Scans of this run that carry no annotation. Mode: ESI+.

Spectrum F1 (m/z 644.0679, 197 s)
| m/z | rel. int. |
|---|---|
| 95.0964 | 3 |
| 112.0604 | 100 |
| 112.0973 | 4 |
| 113.0611 | 3 |
| 183.0807 | 2 |
| 189.0968 | 3 |
| 197.1543 | 3 |
| 198.1325 | 2 |
| 199.1290 | 2 |
| 213.0440 | 4 |
| 226.1666 | 2 |
| 231.0092 | 2 |
| 235.0176 | 3 |
| 237.0381 | 2 |
| 242.1388 | 3 |
| 297.0252 | 3 |
| 300.0867 | 2 |
| 324.0863 | 13 |
| 324.1908 | 4 |
| 325.1107 | 2 |
| 335.2101 | 7 |
| 354.3053 | 2 |
| 372.1475 | 2 |
| 412.2398 | 3 |
| 428.2159 | 3 |
| 454.2898 | 2 |
| 502.2241 | 3 |
| 530.1219 | 2 |
| 546.2072 | 2 |
| 569.0878 | 2 |
| 583.3337 | 2 |
| 613.2186 | 3 |
| 641.7090 | 3 |
| 644.0630 | 17 |

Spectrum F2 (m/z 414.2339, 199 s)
| m/z | rel. int. |
|---|---|
| 112.0590 | 21 |
| 120.0710 | 7 |
| 127.0935 | 29 |
| 129.0826 | 7 |
| 143.0976 | 13 |
| 147.0857 | 12 |
| 155.0969 | 42 |
| 156.0992 | 8 |
| 169.1087 | 7 |
| 170.1188 | 6 |
| 171.0907 | 28 |
| 183.0915 | 8 |
| 189.1035 | 23 |
| 190.1093 | 7 |
| 211.1548 | 7 |
| 215.1642 | 9 |
| 223.1241 | 6 |
| 225.0045 | 8 |
| 226.1299 | 12 |
| 227.1233 | 11 |
| 227.1788 | 12 |
| 244.1532 | 100 |
| 245.1569 | 12 |
| 248.0855 | 7 |
| 263.9649 | 10 |
| 266.0059 | 8 |
| 267.0867 | 6 |
| 268.1528 | 9 |
| 269.1447 | 6 |
| 278.1734 | 7 |
| 286.1694 | 13 |
| 301.1750 | 23 |
| 302.0468 | 7 |
| 311.2051 | 11 |
| 330.1928 | 6 |
| 378.1696 | 6 |

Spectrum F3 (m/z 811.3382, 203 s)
| m/z | rel. int. |
|---|---|
| 109.0408 | 7 |
| 127.0360 | 8 |
| 127.0502 | 11 |
| 128.0528 | 6 |
| 145.0632 | 89 |
| 146.0641 | 9 |
| 163.0742 | 100 |
| 164.0786 | 10 |
| 188.1076 | 7 |
| 206.0765 | 9 |
| 218.1647 | 6 |
| 226.1854 | 8 |
| 291.1168 | 7 |
| 302.1206 | 7 |
| 325.1384 | 63 |
| 348.0815 | 8 |
| 351.9948 | 6 |
| 379.8316 | 8 |
| 387.2661 | 8 |
| 439.2637 | 6 |
| 453.8744 | 6 |
| 454.2803 | 7 |
| 474.0874 | 8 |
| 481.9968 | 5 |
| 498.5118 | 12 |
| 509.6185 | 10 |
| 525.9370 | 8 |
| 544.0807 | 6 |
| 607.0728 | 6 |
| 611.0887 | 8 |
| 613.3921 | 6 |
| 622.0869 | 5 |
| 634.3691 | 6 |
| 702.1288 | 7 |

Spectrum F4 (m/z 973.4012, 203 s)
| m/z | rel. int. |
|---|---|
| 103.0374 | 8 |
| 112.0598 | 16 |
| 113.0609 | 11 |
| 127.0581 | 7 |
| 145.0609 | 49 |
| 163.0727 | 98 |
| 164.0784 | 16 |
| 166.0865 | 8 |
| 204.1116 | 6 |
| 223.0729 | 6 |
| 231.8657 | 6 |
| 264.0783 | 7 |
| 289.1187 | 12 |
| 308.1376 | 5 |
| 324.0826 | 12 |
| 325.1419 | 100 |
| 326.1349 | 13 |
| 346.0763 | 10 |
| 349.1143 | 7 |
| 392.7329 | 9 |
| 434.0967 | 6 |
| 436.0205 | 5 |
| 444.2142 | 7 |
| 532.1878 | 6 |
| 543.1898 | 6 |
| 586.1141 | 6 |
| 602.0717 | 6 |
| 636.5374 | 7 |
| 639.8678 | 5 |
| 647.1677 | 7 |
| 648.1807 | 8 |
| 699.8133 | 6 |
| 705.1068 | 6 |
| 708.1441 | 11 |
| 761.4200 | 5 |
| 787.1597 | 6 |

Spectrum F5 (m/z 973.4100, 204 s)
| m/z | rel. int. |
|---|---|
| 112.0580 | 21 |
| 127.0471 | 15 |
| 145.0606 | 88 |
| 146.0641 | 10 |
| 162.0683 | 7 |
| 163.0735 | 71 |
| 164.0841 | 12 |
| 165.0778 | 5 |
| 211.0751 | 6 |
| 213.0361 | 5 |
| 226.1396 | 5 |
| 253.0926 | 10 |
| 290.1174 | 7 |
| 296.0786 | 7 |
| 324.0979 | 7 |
| 325.1427 | 100 |
| 326.1456 | 31 |
| 441.1904 | 5 |
| 463.7773 | 5 |
| 464.2448 | 7 |
| 472.2660 | 5 |
| 485.2251 | 5 |
| 503.1102 | 6 |
| 508.1003 | 5 |
| 591.2243 | 5 |
| 613.7338 | 6 |
| 647.1554 | 7 |
| 653.6561 | 7 |
| 669.1379 | 6 |
| 740.6407 | 6 |
| 741.0977 | 5 |
| 744.6398 | 7 |
| 819.9429 | 6 |
| 851.3522 | 5 |

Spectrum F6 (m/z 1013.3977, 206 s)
| m/z | rel. int. |
|---|---|
| 97.0378 | 4 |
| 127.0476 | 5 |
| 145.0657 | 8 |
| 163.0743 | 10 |
| 261.2210 | 3 |
| 325.1418 | 8 |
| 326.1479 | 8 |
| 328.1517 | 4 |
| 346.2031 | 5 |
| 375.2407 | 4 |
| 377.1105 | 4 |
| 392.1546 | 3 |
| 403.2299 | 3 |
| 427.4166 | 3 |
| 453.2001 | 3 |
| 487.1986 | 4 |
| 527.2142 | 4 |
| 540.1150 | 5 |
| 606.0469 | 4 |
| 613.0494 | 3 |
| 669.1541 | 4 |
| 689.2523 | 3 |
| 705.3497 | 3 |
| 734.3926 | 3 |
| 796.9794 | 3 |
| 895.6888 | 5 |
| 1013.4023 | 100 |

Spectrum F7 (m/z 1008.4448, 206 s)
| m/z | rel. int. |
|---|---|
| 97.0407 | 5 |
| 127.0489 | 7 |
| 145.0626 | 23 |
| 156.0385 | 5 |
| 163.0746 | 98 |
| 164.0777 | 12 |
| 204.1060 | 5 |
| 245.1351 | 5 |
| 247.0993 | 6 |
| 253.0867 | 5 |
| 266.1126 | 5 |
| 271.1035 | 5 |
| 289.1195 | 13 |
| 290.1230 | 13 |
| 324.0876 | 6 |
| 325.1417 | 100 |
| 326.1443 | 13 |
| 368.0611 | 7 |
| 379.1679 | 6 |
| 387.0776 | 5 |
| 390.1044 | 5 |
| 415.1747 | 5 |
| 487.2029 | 11 |
| 489.2092 | 5 |
| 513.8432 | 7 |
| 515.6833 | 5 |
| 524.1583 | 5 |
| 559.2026 | 5 |
| 595.6694 | 7 |
| 622.1646 | 6 |
| 677.9706 | 6 |
| 687.2545 | 7 |
| 709.1699 | 7 |
| 739.6330 | 7 |
| 784.9323 | 6 |
| 859.1740 | 6 |

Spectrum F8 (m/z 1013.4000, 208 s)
| m/z | rel. int. |
|---|---|
| 112.0813 | 3 |
| 129.1100 | 4 |
| 145.0625 | 11 |
| 145.9819 | 4 |
| 163.0756 | 6 |
| 165.0756 | 3 |
| 182.0916 | 5 |
| 238.1058 | 3 |
| 243.0577 | 3 |
| 254.1109 | 3 |
| 263.9651 | 3 |
| 286.1507 | 3 |
| 289.0984 | 3 |
| 325.1415 | 11 |
| 326.1473 | 5 |
| 359.2126 | 3 |
| 375.2469 | 3 |
| 439.2616 | 3 |
| 487.1859 | 3 |
| 511.1702 | 3 |
| 515.1716 | 3 |
| 544.3558 | 3 |
| 553.1163 | 3 |
| 606.3171 | 3 |
| 615.6216 | 3 |
| 631.6924 | 3 |
| 637.7954 | 3 |
| 640.2789 | 3 |
| 650.0624 | 3 |
| 667.1888 | 3 |
| 668.5988 | 3 |
| 669.4186 | 3 |
| 806.1591 | 4 |
| 865.4547 | 3 |
| 867.6794 | 3 |
| 1013.3984 | 100 |

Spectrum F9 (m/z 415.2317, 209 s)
| m/z | rel. int. |
|---|---|
| 112.0946 | 11 |
| 127.0960 | 12 |
| 141.1289 | 5 |
| 143.0931 | 9 |
| 158.1050 | 20 |
| 167.0942 | 13 |
| 169.1143 | 6 |
| 171.0920 | 12 |
| 175.1336 | 28 |
| 188.0671 | 5 |
| 189.0984 | 18 |
| 190.1028 | 6 |
| 195.0920 | 23 |
| 212.1100 | 6 |
| 213.0791 | 5 |
| 226.1283 | 14 |
| 227.1240 | 14 |
| 241.0969 | 9 |
| 244.1516 | 11 |
| 254.1432 | 6 |
| 269.1379 | 7 |
| 286.1644 | 13 |
| 287.1686 | 10 |
| 295.1766 | 5 |
| 299.1807 | 5 |
| 301.1847 | 8 |
| 302.1819 | 5 |
| 324.1981 | 6 |
| 327.2159 | 6 |
| 352.1968 | 8 |
| 355.1807 | 5 |
| 380.1846 | 7 |
| 396.2133 | 8 |
| 398.1978 | 10 |
| 404.2096 | 6 |
| 415.2314 | 100 |

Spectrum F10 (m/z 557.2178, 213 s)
| m/z | rel. int. |
|---|---|
| 159.0969 | 6 |
| 170.0591 | 12 |
| 171.0692 | 7 |
| 175.1343 | 8 |
| 191.1006 | 9 |
| 204.1046 | 6 |
| 209.1449 | 6 |
| 259.2051 | 8 |
| 263.0135 | 6 |
| 269.1418 | 7 |
| 276.0553 | 7 |
| 281.1046 | 13 |
| 282.0844 | 9 |
| 283.1667 | 31 |
| 298.0605 | 5 |
| 299.1078 | 33 |
| 300.1124 | 6 |
| 321.0381 | 8 |
| 337.1803 | 12 |
| 382.1539 | 12 |
| 392.1496 | 6 |
| 405.2098 | 9 |
| 410.1370 | 15 |
| 411.1485 | 9 |
| 412.1375 | 9 |
| 412.2276 | 9 |
| 413.2237 | 7 |
| 428.1595 | 49 |
| 428.3335 | 6 |
| 429.1682 | 18 |
| 441.0859 | 6 |
| 473.1029 | 6 |
| 483.2487 | 7 |
| 539.2266 | 10 |
| 540.2773 | 6 |
| 557.2220 | 100 |

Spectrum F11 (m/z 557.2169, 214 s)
| m/z | rel. int. |
|---|---|
| 104.9721 | 7 |
| 124.0464 | 6 |
| 150.0776 | 7 |
| 153.0011 | 7 |
| 170.0578 | 16 |
| 187.0865 | 7 |
| 209.1170 | 9 |
| 226.0979 | 8 |
| 226.1334 | 12 |
| 232.0400 | 9 |
| 281.1060 | 8 |
| 282.0814 | 8 |
| 299.1089 | 37 |
| 302.1638 | 7 |
| 311.0378 | 7 |
| 326.1444 | 9 |
| 331.1133 | 7 |
| 337.1738 | 18 |
| 362.0934 | 7 |
| 382.1611 | 14 |
| 391.1938 | 6 |
| 391.8727 | 6 |
| 406.2049 | 7 |
| 410.1534 | 13 |
| 411.1430 | 6 |
| 412.2163 | 13 |
| 428.1212 | 7 |
| 428.1633 | 52 |
| 429.1818 | 10 |
| 430.2500 | 6 |
| 539.2028 | 8 |
| 540.1746 | 11 |
| 540.2160 | 12 |
| 541.1927 | 8 |
| 541.2902 | 6 |
| 557.2178 | 100 |

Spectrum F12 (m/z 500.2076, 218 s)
| m/z | rel. int. |
|---|---|
| 110.0698 | 11 |
| 111.0973 | 4 |
| 112.0570 | 5 |
| 117.0830 | 6 |
| 121.1143 | 5 |
| 128.0888 | 4 |
| 148.0547 | 4 |
| 162.1150 | 4 |
| 174.1042 | 6 |
| 176.0821 | 6 |
| 193.1200 | 6 |
| 195.1247 | 4 |
| 201.1291 | 5 |
| 209.1483 | 4 |
| 213.1012 | 6 |
| 217.0253 | 5 |
| 225.1027 | 8 |
| 262.1720 | 6 |
| 265.1358 | 5 |
| 266.1545 | 7 |
| 273.1087 | 7 |
| 280.0803 | 6 |
| 300.1780 | 5 |
| 302.1748 | 5 |
| 320.1859 | 10 |
| 330.1731 | 7 |
| 336.1847 | 6 |
| 348.1855 | 100 |
| 349.1905 | 19 |
| 364.0704 | 4 |
| 366.1927 | 5 |
| 383.9619 | 5 |
| 384.2158 | 4 |
| 402.2275 | 4 |
| 446.1718 | 8 |
| 455.2990 | 4 |

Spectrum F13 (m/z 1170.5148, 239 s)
| m/z | rel. int. |
|---|---|
| 127.0529 | 3 |
| 145.0325 | 3 |
| 145.0647 | 23 |
| 163.0744 | 33 |
| 164.0802 | 3 |
| 211.1150 | 2 |
| 241.0892 | 2 |
| 264.1578 | 3 |
| 289.1157 | 9 |
| 325.1042 | 3 |
| 325.1404 | 100 |
| 326.1437 | 13 |
| 327.1755 | 2 |
| 328.1509 | 3 |
| 394.1932 | 2 |
| 409.2175 | 3 |
| 430.2603 | 2 |
| 470.1974 | 2 |
| 487.2108 | 10 |
| 488.2117 | 7 |
| 502.2316 | 2 |
| 536.1950 | 2 |
| 588.2555 | 2 |
| 630.0999 | 2 |
| 649.2845 | 3 |
| 650.2628 | 2 |
| 669.3651 | 2 |
| 683.2798 | 2 |
| 695.1915 | 5 |
| 811.3259 | 2 |
| 855.5778 | 6 |
| 867.1063 | 2 |
| 1011.0412 | 3 |

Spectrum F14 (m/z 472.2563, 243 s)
| m/z | rel. int. |
|---|---|
| 102.0609 | 16 |
| 115.0993 | 10 |
| 129.0764 | 7 |
| 138.1053 | 5 |
| 140.0946 | 7 |
| 148.0711 | 5 |
| 166.1141 | 6 |
| 169.1390 | 5 |
| 170.0595 | 9 |
| 170.1044 | 5 |
| 181.1097 | 12 |
| 182.0387 | 5 |
| 187.0866 | 15 |
| 198.1022 | 6 |
| 205.0963 | 17 |
| 206.1115 | 7 |
| 209.1143 | 11 |
| 219.1290 | 8 |
| 219.1656 | 6 |
| 226.1330 | 12 |
| 226.9640 | 6 |
| 240.1589 | 9 |
| 251.1394 | 7 |
| 268.1687 | 11 |
| 269.1550 | 6 |
| 271.1711 | 6 |
| 298.1835 | 9 |
| 325.1821 | 7 |
| 343.2127 | 15 |
| 344.1997 | 8 |
| 345.1988 | 9 |
| 426.1974 | 6 |
| 452.3099 | 6 |
| 455.1239 | 6 |
| 455.2296 | 5 |
| 472.2542 | 100 |

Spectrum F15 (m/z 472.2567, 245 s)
| m/z | rel. int. |
|---|---|
| 113.0803 | 7 |
| 115.0543 | 4 |
| 115.0951 | 5 |
| 147.0916 | 7 |
| 148.0719 | 9 |
| 152.0979 | 6 |
| 155.0937 | 4 |
| 158.1061 | 6 |
| 159.0917 | 13 |
| 171.0896 | 5 |
| 181.1151 | 16 |
| 187.0914 | 12 |
| 189.0940 | 5 |
| 205.0986 | 27 |
| 206.1087 | 4 |
| 209.1103 | 41 |
| 215.1308 | 7 |
| 226.1373 | 8 |
| 240.1735 | 12 |
| 241.1642 | 5 |
| 242.1396 | 5 |
| 246.1426 | 5 |
| 251.1366 | 12 |
| 265.1446 | 7 |
| 268.1623 | 12 |
| 279.9899 | 4 |
| 280.1575 | 5 |
| 297.1882 | 5 |
| 308.1569 | 17 |
| 343.2030 | 31 |
| 344.1824 | 4 |
| 360.1320 | 5 |
| 382.1030 | 5 |
| 393.1858 | 4 |
| 396.1718 | 4 |
| 472.2561 | 100 |

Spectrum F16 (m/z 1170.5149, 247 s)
| m/z | rel. int. |
|---|---|
| 99.9981 | 2 |
| 103.9072 | 2 |
| 127.0514 | 2 |
| 145.0645 | 26 |
| 163.0743 | 29 |
| 164.0791 | 2 |
| 189.0349 | 3 |
| 256.1833 | 2 |
| 289.1215 | 5 |
| 314.1425 | 3 |
| 325.1412 | 100 |
| 326.0065 | 2 |
| 326.1471 | 16 |
| 327.1548 | 3 |
| 472.2678 | 3 |
| 487.2144 | 6 |
| 489.2098 | 5 |
| 553.7344 | 2 |
| 649.2735 | 6 |
| 655.9678 | 2 |
| 657.4083 | 2 |
| 829.2745 | 3 |

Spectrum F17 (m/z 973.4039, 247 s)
| m/z | rel. int. |
|---|---|
| 127.0491 | 16 |
| 145.0618 | 66 |
| 148.0732 | 7 |
| 163.0757 | 75 |
| 164.0727 | 8 |
| 166.0851 | 5 |
| 208.0138 | 5 |
| 211.0836 | 5 |
| 228.1469 | 5 |
| 231.1240 | 6 |
| 252.1329 | 4 |
| 289.1183 | 7 |
| 307.1288 | 9 |
| 325.1400 | 100 |
| 326.1457 | 18 |
| 405.1070 | 5 |
| 439.0237 | 5 |
| 472.2468 | 8 |
| 532.2809 | 7 |
| 534.3319 | 4 |
| 566.1201 | 5 |
| 592.3209 | 6 |
| 653.3125 | 5 |
| 660.6392 | 5 |
| 668.0546 | 4 |
| 684.1119 | 7 |
| 738.2078 | 5 |
| 749.2526 | 7 |
| 767.2118 | 5 |
| 769.4677 | 5 |
| 914.1025 | 4 |

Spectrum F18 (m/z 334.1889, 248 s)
| m/z | rel. int. |
|---|---|
| 102.0624 | 7 |
| 105.0457 | 11 |
| 108.0897 | 9 |
| 113.0782 | 12 |
| 114.0634 | 6 |
| 114.1021 | 11 |
| 130.0648 | 7 |
| 138.0677 | 7 |
| 148.0698 | 17 |
| 149.0726 | 51 |
| 150.0727 | 6 |
| 156.0941 | 6 |
| 159.1273 | 100 |
| 160.1305 | 13 |
| 168.0900 | 6 |
| 171.0919 | 5 |
| 175.0971 | 7 |
| 175.1306 | 7 |
| 176.9294 | 6 |
| 183.1263 | 13 |
| 188.9536 | 7 |
| 190.9728 | 9 |
| 196.0397 | 6 |
| 197.1276 | 6 |
| 199.0698 | 7 |
| 199.1718 | 8 |
| 205.9508 | 6 |
| 215.1140 | 7 |
| 228.0600 | 10 |
| 231.1093 | 8 |
| 235.1637 | 6 |
| 241.1458 | 8 |
| 265.0343 | 6 |
| 272.0783 | 6 |
| 272.1624 | 7 |
| 288.1806 | 6 |

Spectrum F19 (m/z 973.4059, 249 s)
| m/z | rel. int. |
|---|---|
| 97.0357 | 9 |
| 127.0502 | 12 |
| 145.0630 | 60 |
| 146.0621 | 9 |
| 163.0733 | 65 |
| 165.0808 | 5 |
| 181.0757 | 8 |
| 195.1039 | 8 |
| 214.9921 | 5 |
| 218.0345 | 7 |
| 277.1168 | 5 |
| 290.0694 | 6 |
| 307.1222 | 8 |
| 308.1682 | 8 |
| 325.1429 | 100 |
| 326.1376 | 6 |
| 327.1446 | 13 |
| 397.1077 | 7 |
| 429.1975 | 8 |
| 450.9502 | 6 |
| 465.1434 | 6 |
| 504.2894 | 6 |
| 580.2855 | 6 |
| 676.2146 | 5 |
| 730.6257 | 7 |
| 749.1476 | 6 |
| 771.6600 | 6 |
| 798.9191 | 7 |
| 966.1830 | 5 |

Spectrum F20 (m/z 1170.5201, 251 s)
| m/z | rel. int. |
|---|---|
| 127.0763 | 2 |
| 145.0662 | 7 |
| 146.0666 | 2 |
| 163.0737 | 26 |
| 195.1312 | 2 |
| 229.0918 | 2 |
| 289.1098 | 2 |
| 325.1411 | 100 |
| 326.1466 | 12 |
| 415.1469 | 2 |
| 448.2884 | 2 |
| 487.2022 | 11 |
| 558.1381 | 2 |
| 582.2777 | 2 |
| 649.2640 | 4 |
| 777.1756 | 2 |
| 811.3353 | 2 |
| 824.1713 | 2 |
| 941.5270 | 3 |

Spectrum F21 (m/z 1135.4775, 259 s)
| m/z | rel. int. |
|---|---|
| 127.0474 | 3 |
| 128.0604 | 4 |
| 145.0604 | 21 |
| 163.0743 | 25 |
| 181.0868 | 4 |
| 186.0302 | 3 |
| 194.0837 | 3 |
| 247.1631 | 3 |
| 271.1030 | 8 |
| 290.1193 | 4 |
| 304.1243 | 4 |
| 325.1406 | 100 |
| 326.1355 | 17 |
| 327.1530 | 5 |
| 344.1531 | 4 |
| 392.1647 | 5 |
| 454.9652 | 3 |
| 476.3145 | 3 |
| 487.1684 | 4 |
| 487.2194 | 12 |
| 488.1936 | 3 |
| 489.2477 | 3 |
| 493.2287 | 3 |
| 618.2817 | 3 |
| 681.0882 | 3 |
| 697.2928 | 3 |
| 715.2805 | 3 |
| 746.2603 | 3 |
| 819.1570 | 3 |
| 829.7513 | 5 |
| 854.0372 | 3 |
| 938.6178 | 4 |
| 1036.4443 | 3 |

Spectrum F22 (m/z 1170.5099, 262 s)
| m/z | rel. int. |
|---|---|
| 109.0409 | 4 |
| 145.0620 | 23 |
| 163.0733 | 20 |
| 181.0543 | 4 |
| 231.1162 | 3 |
| 259.1109 | 3 |
| 283.0776 | 3 |
| 289.1171 | 11 |
| 291.1483 | 4 |
| 292.1953 | 4 |
| 325.1408 | 100 |
| 325.1986 | 3 |
| 325.2547 | 3 |
| 326.1495 | 12 |
| 332.0981 | 3 |
| 336.1469 | 3 |
| 371.1534 | 3 |
| 434.6639 | 5 |
| 476.2387 | 3 |
| 487.2069 | 23 |
| 488.2093 | 3 |
| 500.7894 | 3 |
| 575.6243 | 3 |
| 613.2448 | 3 |
| 619.0507 | 3 |
| 627.1577 | 3 |
| 649.2717 | 8 |
| 653.3029 | 3 |
| 654.2822 | 3 |
| 719.7319 | 3 |
| 822.9206 | 3 |
| 849.2625 | 3 |

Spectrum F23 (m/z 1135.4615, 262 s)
| m/z | rel. int. |
|---|---|
| 127.0487 | 6 |
| 145.0373 | 4 |
| 145.0625 | 24 |
| 163.0740 | 33 |
| 181.0900 | 4 |
| 205.0998 | 4 |
| 208.0144 | 4 |
| 209.0697 | 4 |
| 219.1151 | 4 |
| 253.0972 | 4 |
| 269.1364 | 4 |
| 289.1174 | 11 |
| 292.1848 | 6 |
| 325.1395 | 100 |
| 326.1485 | 26 |
| 348.0917 | 7 |
| 427.1751 | 4 |
| 433.1768 | 4 |
| 451.1783 | 6 |
| 466.2338 | 4 |
| 487.2016 | 9 |
| 488.2151 | 7 |
| 498.2462 | 5 |
| 607.9229 | 6 |
| 625.7328 | 5 |
| 659.4752 | 6 |
| 750.3342 | 6 |
| 755.1822 | 5 |
| 799.6249 | 5 |
| 816.0639 | 5 |
| 827.7294 | 4 |
| 829.7798 | 4 |
| 894.8975 | 7 |
| 973.3590 | 5 |
| 1059.8348 | 4 |
| 1113.8676 | 5 |

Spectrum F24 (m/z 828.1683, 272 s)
| m/z | rel. int. |
|---|---|
| 140.0686 | 4 |
| 145.0613 | 7 |
| 148.1048 | 4 |
| 163.0743 | 4 |
| 168.0939 | 6 |
| 175.1215 | 5 |
| 208.9962 | 5 |
| 210.0999 | 4 |
| 246.0613 | 4 |
| 249.1865 | 5 |
| 250.0919 | 6 |
| 267.1377 | 4 |
| 271.1003 | 4 |
| 325.0997 | 4 |
| 382.0880 | 5 |
| 387.0927 | 5 |
| 392.9476 | 5 |
| 400.1072 | 5 |
| 438.0175 | 5 |
| 439.0469 | 5 |
| 478.2182 | 5 |
| 485.0876 | 5 |
| 570.3173 | 4 |
| 601.9035 | 5 |
| 622.0814 | 16 |
| 626.0643 | 4 |
| 644.0649 | 100 |
| 645.0756 | 21 |
| 646.0724 | 6 |
| 701.2201 | 4 |
| 747.0866 | 6 |
| 813.9182 | 4 |

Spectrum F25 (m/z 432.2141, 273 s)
| m/z | rel. int. |
|---|---|
| 98.0692 | 9 |
| 105.0433 | 11 |
| 110.0775 | 7 |
| 126.0659 | 9 |
| 127.1000 | 12 |
| 129.1125 | 11 |
| 136.9456 | 20 |
| 144.0740 | 7 |
| 145.0724 | 6 |
| 154.9523 | 8 |
| 172.9707 | 20 |
| 173.0650 | 8 |
| 173.1175 | 7 |
| 190.9741 | 12 |
| 194.9892 | 7 |
| 212.1189 | 7 |
| 224.0867 | 7 |
| 239.0110 | 7 |
| 252.9445 | 36 |
| 254.1435 | 7 |
| 256.9528 | 7 |
| 267.8986 | 6 |
| 269.1542 | 8 |
| 270.9547 | 100 |
| 278.9795 | 7 |
| 281.0296 | 9 |
| 288.9792 | 7 |
| 318.1430 | 7 |
| 342.1911 | 6 |
| 350.9149 | 11 |
| 351.1739 | 7 |
| 354.0200 | 7 |
| 368.9441 | 7 |
| 381.2131 | 6 |
| 393.1742 | 8 |
| 412.1893 | 6 |

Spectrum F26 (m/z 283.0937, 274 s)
| m/z | rel. int. |
|---|---|
| 99.0564 | 10 |
| 111.1010 | 25 |
| 111.1223 | 8 |
| 112.0979 | 6 |
| 114.0650 | 7 |
| 116.0392 | 6 |
| 117.0598 | 6 |
| 122.1065 | 6 |
| 128.0811 | 6 |
| 130.1030 | 6 |
| 138.0748 | 6 |
| 139.0994 | 33 |
| 146.0701 | 7 |
| 146.0917 | 10 |
| 157.1190 | 23 |
| 158.0583 | 8 |
| 167.0940 | 8 |
| 168.1174 | 9 |
| 169.1539 | 6 |
| 169.9397 | 7 |
| 185.0653 | 7 |
| 185.1074 | 100 |
| 185.1464 | 7 |
| 187.0837 | 12 |
| 187.9436 | 7 |
| 200.1167 | 8 |
| 214.0673 | 6 |
| 231.8775 | 10 |
| 240.1878 | 6 |
| 244.1869 | 8 |
| 249.8909 | 8 |
| 262.1401 | 6 |
| 264.9026 | 7 |
| 265.8964 | 6 |
| 266.9428 | 7 |
| 267.9025 | 16 |

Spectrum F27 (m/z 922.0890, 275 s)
| m/z | rel. int. |
|---|---|
| 98.9995 | 3 |
| 136.9533 | 5 |
| 145.0603 | 2 |
| 163.0727 | 4 |
| 196.9794 | 8 |
| 234.9258 | 3 |
| 325.1468 | 9 |
| 330.0681 | 2 |
| 332.9279 | 4 |
| 338.9385 | 3 |
| 347.9080 | 3 |
| 350.9254 | 14 |
| 379.0048 | 3 |
| 416.9109 | 3 |
| 430.8973 | 15 |
| 432.8943 | 4 |
| 433.9998 | 9 |
| 434.9176 | 5 |
| 435.0423 | 2 |
| 435.2603 | 3 |
| 436.9380 | 3 |
| 437.0075 | 2 |
| 453.5338 | 3 |
| 471.2250 | 4 |
| 479.6568 | 4 |
| 487.2130 | 4 |
| 528.8757 | 4 |
| 528.9272 | 3 |
| 529.9976 | 3 |
| 531.9753 | 13 |
| 532.8984 | 2 |
| 571.2932 | 3 |
| 677.7682 | 3 |
| 778.3818 | 2 |
| 790.0488 | 3 |
| 922.0863 | 100 |

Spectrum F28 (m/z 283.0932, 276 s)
| m/z | rel. int. |
|---|---|
| 111.1006 | 32 |
| 114.0614 | 6 |
| 117.0585 | 9 |
| 120.0187 | 5 |
| 130.0643 | 10 |
| 139.0978 | 33 |
| 141.0071 | 6 |
| 143.0587 | 7 |
| 151.0953 | 7 |
| 164.0864 | 6 |
| 169.0407 | 8 |
| 170.9252 | 6 |
| 182.1184 | 8 |
| 185.1103 | 100 |
| 186.1126 | 11 |
| 203.9243 | 6 |
| 205.9483 | 9 |
| 238.9602 | 7 |
| 249.8931 | 10 |
| 264.1263 | 6 |
| 265.9164 | 9 |
| 267.9092 | 19 |

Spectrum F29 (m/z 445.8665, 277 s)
| m/z | rel. int. |
|---|---|
| 110.0313 | 7 |
| 110.0831 | 6 |
| 130.0984 | 5 |
| 148.0716 | 6 |
| 153.0970 | 5 |
| 184.1759 | 5 |
| 190.9854 | 6 |
| 217.0953 | 5 |
| 222.1006 | 4 |
| 249.8958 | 27 |
| 250.9036 | 14 |
| 252.9082 | 12 |
| 252.9438 | 13 |
| 265.9189 | 7 |
| 267.9062 | 30 |
| 268.9115 | 7 |
| 270.9175 | 10 |
| 270.9462 | 8 |
| 285.9202 | 100 |
| 285.9802 | 4 |
| 286.9038 | 4 |
| 288.9365 | 6 |
| 288.9730 | 4 |
| 345.8896 | 7 |
| 347.8837 | 20 |
| 348.8821 | 4 |
| 358.2349 | 6 |
| 363.8980 | 5 |
| 365.8945 | 17 |

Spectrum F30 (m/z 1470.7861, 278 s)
| m/z | rel. int. |
|---|---|
| 98.9922 | 4 |
| 196.9779 | 75 |
| 261.0577 | 4 |
| 294.9620 | 100 |
| 296.9683 | 8 |
| 305.1887 | 3 |
| 349.3539 | 4 |
| 367.0942 | 5 |
| 392.2198 | 4 |
| 392.9511 | 94 |
| 394.9500 | 9 |
| 490.9330 | 69 |
| 492.9402 | 3 |
| 528.8918 | 4 |
| 536.1856 | 3 |
| 555.2288 | 3 |
| 587.8185 | 5 |
| 588.9194 | 68 |
| 589.9250 | 5 |
| 590.9247 | 8 |
| 643.6707 | 4 |
| 686.4431 | 4 |
| 686.8243 | 6 |
| 686.9095 | 36 |
| 688.9127 | 5 |
| 773.0040 | 3 |
| 784.8802 | 10 |
| 785.8899 | 3 |
| 838.0844 | 7 |
| 882.8699 | 17 |
| 980.8635 | 10 |
| 981.0692 | 3 |
| 982.8655 | 4 |
| 993.6849 | 4 |
| 1067.8425 | 3 |
| 1176.8555 | 4 |

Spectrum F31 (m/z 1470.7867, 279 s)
| m/z | rel. int. |
|---|---|
| 98.9937 | 6 |
| 185.1102 | 10 |
| 196.9761 | 81 |
| 197.2126 | 5 |
| 197.9736 | 3 |
| 294.9641 | 95 |
| 295.0276 | 3 |
| 296.9705 | 4 |
| 314.3773 | 3 |
| 381.0833 | 6 |
| 382.0717 | 3 |
| 392.9484 | 100 |
| 394.9539 | 5 |
| 398.1655 | 4 |
| 413.0582 | 4 |
| 477.7003 | 4 |
| 479.0503 | 5 |
| 481.0648 | 4 |
| 490.1693 | 4 |
| 490.9345 | 84 |
| 492.9343 | 14 |
| 577.0532 | 7 |
| 584.6143 | 4 |
| 588.9225 | 57 |
| 595.2404 | 4 |
| 605.9385 | 3 |
| 686.9078 | 39 |
| 690.2534 | 4 |
| 763.7737 | 4 |
| 784.8839 | 20 |
| 786.9089 | 4 |
| 882.8789 | 14 |
| 884.0425 | 14 |
| 980.8757 | 4 |
| 1078.8635 | 6 |
| 1176.8342 | 11 |

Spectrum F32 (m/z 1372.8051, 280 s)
| m/z | rel. int. |
|---|---|
| 196.9793 | 70 |
| 198.9922 | 4 |
| 217.0261 | 4 |
| 218.9572 | 3 |
| 259.1597 | 4 |
| 283.1062 | 5 |
| 294.9603 | 76 |
| 295.9828 | 3 |
| 296.9672 | 4 |
| 303.0838 | 3 |
| 375.2245 | 3 |
| 381.0581 | 3 |
| 392.9471 | 100 |
| 394.9521 | 5 |
| 479.0507 | 6 |
| 490.9310 | 61 |
| 491.9521 | 5 |
| 492.9308 | 4 |
| 494.2502 | 5 |
| 496.6688 | 3 |
| 508.1435 | 4 |
| 576.9461 | 3 |
| 588.9145 | 51 |
| 588.9904 | 3 |
| 589.8340 | 5 |
| 684.1298 | 3 |
| 686.9125 | 17 |
| 735.7275 | 3 |
| 784.8902 | 19 |
| 784.9568 | 3 |
| 882.8923 | 4 |
| 909.6434 | 4 |
| 1033.7603 | 3 |
| 1052.9866 | 5 |
| 1078.8801 | 6 |
| 1181.9796 | 3 |

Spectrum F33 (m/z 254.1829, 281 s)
| m/z | rel. int. |
|---|---|
| 98.0698 | 17 |
| 116.0818 | 2 |
| 122.1039 | 4 |
| 122.8717 | 3 |
| 125.0830 | 15 |
| 133.0713 | 2 |
| 136.9612 | 2 |
| 138.1010 | 3 |
| 149.1491 | 2 |
| 152.1319 | 3 |
| 158.9586 | 2 |
| 159.0544 | 2 |
| 162.0655 | 2 |
| 164.1352 | 3 |
| 166.1473 | 4 |
| 167.0870 | 3 |
| 167.1320 | 59 |
| 168.1373 | 3 |
| 194.0851 | 2 |
| 194.1477 | 40 |
| 195.1290 | 100 |
| 196.1316 | 9 |
| 197.1311 | 5 |
| 209.1627 | 2 |
| 220.1293 | 6 |
| 221.1315 | 2 |
| 228.1681 | 2 |
| 237.1582 | 6 |
| 254.1841 | 17 |

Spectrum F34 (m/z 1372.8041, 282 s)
| m/z | rel. int. |
|---|---|
| 98.9916 | 8 |
| 185.1100 | 5 |
| 196.9775 | 46 |
| 198.9763 | 3 |
| 262.0676 | 3 |
| 283.0994 | 4 |
| 294.9636 | 94 |
| 312.0072 | 3 |
| 333.7196 | 3 |
| 392.9052 | 3 |
| 392.9495 | 100 |
| 423.2904 | 3 |
| 456.2593 | 3 |
| 479.0603 | 5 |
| 481.0833 | 3 |
| 490.9319 | 69 |
| 491.0215 | 3 |
| 546.8608 | 3 |
| 588.9207 | 50 |
| 589.9349 | 6 |
| 590.9526 | 3 |
| 641.1867 | 3 |
| 686.9006 | 22 |
| 688.9151 | 5 |
| 773.0101 | 4 |
| 784.8952 | 10 |
| 882.8765 | 9 |
| 980.9033 | 3 |
| 987.1747 | 3 |

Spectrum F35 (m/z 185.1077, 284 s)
| m/z | rel. int. |
|---|---|
| 100.0872 | 10 |
| 112.0850 | 7 |
| 114.0651 | 10 |
| 122.0721 | 8 |
| 123.0993 | 7 |
| 129.1098 | 6 |
| 139.1012 | 11 |
| 140.0824 | 6 |
| 141.1157 | 7 |
| 148.0548 | 8 |
| 149.0843 | 5 |
| 157.1102 | 37 |
| 158.1098 | 7 |
| 165.0659 | 5 |
| 169.0807 | 5 |
| 170.0795 | 8 |
| 183.0916 | 6 |
| 185.1077 | 100 |

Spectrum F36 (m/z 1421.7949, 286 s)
| m/z | rel. int. |
|---|---|
| 98.9911 | 22 |
| 116.0228 | 3 |
| 196.9776 | 100 |
| 294.9624 | 95 |
| 296.9684 | 4 |
| 311.9958 | 3 |
| 361.1946 | 2 |
| 381.0674 | 3 |
| 392.9479 | 42 |
| 393.9587 | 4 |
| 394.9485 | 3 |
| 410.0026 | 3 |
| 446.8568 | 3 |
| 479.0635 | 3 |
| 490.9307 | 47 |
| 507.9475 | 3 |
| 515.8723 | 3 |
| 528.8797 | 3 |
| 539.2454 | 3 |
| 543.8638 | 3 |
| 588.9136 | 36 |
| 596.9156 | 3 |
| 668.1105 | 3 |
| 675.9792 | 5 |
| 676.0363 | 3 |
| 686.9012 | 23 |
| 732.8263 | 3 |
| 784.8861 | 16 |
| 882.8674 | 15 |
| 899.8743 | 2 |
| 980.8863 | 6 |
| 982.8268 | 3 |
| 1078.8601 | 6 |
| 1088.0182 | 3 |
| 1176.7983 | 5 |
| 1372.8639 | 3 |

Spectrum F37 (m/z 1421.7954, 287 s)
| m/z | rel. int. |
|---|---|
| 98.9957 | 9 |
| 185.0972 | 6 |
| 196.9793 | 91 |
| 198.9835 | 10 |
| 228.1247 | 4 |
| 283.0893 | 10 |
| 294.9645 | 96 |
| 295.9868 | 4 |
| 381.0825 | 8 |
| 392.9511 | 100 |
| 479.0592 | 4 |
| 479.0996 | 4 |
| 490.9329 | 54 |
| 492.9534 | 5 |
| 543.8632 | 4 |
| 577.0736 | 5 |
| 588.9214 | 48 |
| 590.9456 | 4 |
| 634.8421 | 4 |
| 642.1263 | 4 |
| 686.9048 | 45 |
| 688.8954 | 5 |
| 708.8923 | 4 |
| 739.7979 | 5 |
| 784.8890 | 21 |
| 831.8513 | 4 |
| 837.8051 | 5 |
| 882.8407 | 11 |
| 882.8884 | 15 |
| 980.8661 | 6 |
| 1028.8822 | 5 |
| 1078.8076 | 6 |
| 1078.8541 | 7 |
| 1176.8225 | 4 |
| 1176.8706 | 6 |
| 1274.7932 | 5 |

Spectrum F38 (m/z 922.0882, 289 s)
| m/z | rel. int. |
|---|---|
| 136.9486 | 8 |
| 196.9787 | 6 |
| 218.9662 | 6 |
| 266.0038 | 4 |
| 270.9507 | 4 |
| 325.1379 | 9 |
| 332.9175 | 11 |
| 350.9235 | 28 |
| 354.9193 | 3 |
| 370.1604 | 3 |
| 382.1926 | 3 |
| 416.9177 | 3 |
| 430.2448 | 5 |
| 430.8999 | 36 |
| 433.2065 | 3 |
| 445.8672 | 11 |
| 448.9065 | 5 |
| 514.9117 | 3 |
| 528.8739 | 3 |
| 534.8540 | 3 |
| 546.0213 | 3 |
| 566.9905 | 3 |
| 631.2198 | 3 |
| 648.3338 | 3 |
| 678.0655 | 3 |
| 922.0857 | 100 |

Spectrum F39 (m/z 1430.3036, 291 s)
| m/z | rel. int. |
|---|---|
| 98.9923 | 9 |
| 118.0919 | 6 |
| 185.1022 | 6 |
| 193.0805 | 7 |
| 196.9793 | 86 |
| 294.9641 | 100 |
| 312.0205 | 9 |
| 392.9462 | 66 |
| 409.9800 | 13 |
| 414.9375 | 14 |
| 415.2723 | 6 |
| 437.0478 | 7 |
| 445.8620 | 8 |
| 448.8774 | 6 |
| 490.9389 | 39 |
| 500.2170 | 6 |
| 507.9928 | 6 |
| 509.9489 | 8 |
| 528.8845 | 6 |
| 546.8571 | 7 |
| 588.9073 | 25 |
| 605.9475 | 18 |
| 626.8792 | 9 |
| 633.0228 | 6 |
| 641.8370 | 8 |
| 650.9756 | 6 |
| 686.9020 | 29 |
| 703.9298 | 9 |
| 708.8810 | 6 |
| 724.8715 | 9 |
| 784.8734 | 16 |
| 796.1442 | 7 |
| 882.8682 | 10 |
| 899.8857 | 7 |
| 904.8773 | 9 |
| 997.8464 | 8 |

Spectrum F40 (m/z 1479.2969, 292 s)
| m/z | rel. int. |
|---|---|
| 98.9934 | 7 |
| 196.9790 | 100 |
| 241.0826 | 9 |
| 247.1532 | 6 |
| 283.0907 | 13 |
| 294.9618 | 46 |
| 311.9812 | 6 |
| 312.0217 | 4 |
| 381.0866 | 5 |
| 382.0512 | 5 |
| 392.9479 | 55 |
| 414.9335 | 6 |
| 475.2182 | 4 |
| 490.9360 | 39 |
| 507.9626 | 17 |
| 512.9082 | 5 |
| 577.0186 | 4 |
| 588.9130 | 26 |
| 591.7306 | 4 |
| 605.9614 | 7 |
| 610.8962 | 6 |
| 686.9062 | 9 |
| 703.9119 | 5 |
| 703.9474 | 5 |
| 708.8889 | 12 |
| 784.8975 | 10 |
| 786.8986 | 7 |
| 792.8912 | 6 |
| 801.8967 | 6 |
| 801.9413 | 5 |
| 882.8723 | 13 |
| 899.9096 | 15 |
| 904.8369 | 6 |
| 980.8486 | 4 |
| 980.8807 | 5 |
| 997.8965 | 14 |

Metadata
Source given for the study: Colostethus panamansis
Acquired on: maXis
Extract: ethyl acetate
Setting: ventral skin
Medium: R2A broth
Project: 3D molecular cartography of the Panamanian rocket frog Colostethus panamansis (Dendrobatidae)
